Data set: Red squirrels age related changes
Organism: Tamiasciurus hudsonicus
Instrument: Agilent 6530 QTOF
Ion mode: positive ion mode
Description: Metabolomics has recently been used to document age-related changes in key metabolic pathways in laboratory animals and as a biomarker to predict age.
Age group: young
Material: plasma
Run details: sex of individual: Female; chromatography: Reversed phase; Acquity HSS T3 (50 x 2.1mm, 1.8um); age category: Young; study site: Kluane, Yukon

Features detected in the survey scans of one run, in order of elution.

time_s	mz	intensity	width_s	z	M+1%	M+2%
1116	227.084	3.6e3	5	2	34	-
1116	285.188	3.2e3	4	-	-	-
1116	394.130	3.0e3	4	2	52	-
1116	472.290	2.9e3	6	1	33	36
1116	493.167	2.4e3	4	-	-	-
1116	535.262	3.0e3	6	1	40	-
1116	456.693	2.6e3	4	-	-	-
1120	199.170	3.0e3	5	-	-	-
1120	239.162	2.6e3	4	-	-	-
1121	456.332	2.9e3	5	1	34	-
1121	139.966	3.2e3	79	-	-	-
1126	519.329	2.7e3	5	1	34	-
1126	140.994	3.4e3	33	-	-	-
1127	221.151	3.1e3	6	-	-	-
1128	277.179	2.8e3	6	-	-	-
1128	123.004	3.0e3	379	-	-	-
1130	291.160	4.1e3	4	1	30	-
1130	251.166	3.0e3	6	-	-	-
1130	296.220	2.4e3	7	-	-	-
1131	435.199	3.4e3	6	1	26	-
1131	149.004	2.7e3	24	-	-	-
1133	397.199	3.4e3	5	1	24	-
1133	375.219	3.3e3	5	1	27	-
1134	198.186	4.4e3	4	-	-	-
1135	358.296	6.2e3	5	1	20	-
1135	110.009	4.8e3	788	-	-	-
1135	220.168	2.5e3	5	-	-	-
1137	142.967	5.2e3	77	-	-	-
1138	318.265	3.5e3	6	-	-	-
1139	355.245	2.7e3	5	-	-	-
1140	235.169	2.4e3	4	-	-	-
1141	83.086	2.6e3	6	-	-	-
1141	135.117	1.6e4	5	1	14	-
1141	153.128	1.6e4	5	1	15	-
1141	244.228	7.7e3	5	1	17	-
1141	311.156	6.6e3	5	1	19	-
1141	144.586	6.4e3	5	-	-	-
1141	577.299	5.6e3	6	1	30	-
1141	121.099	5.0e3	6	1	15	-
1141	153.591	3.2e3	5	-	-	-
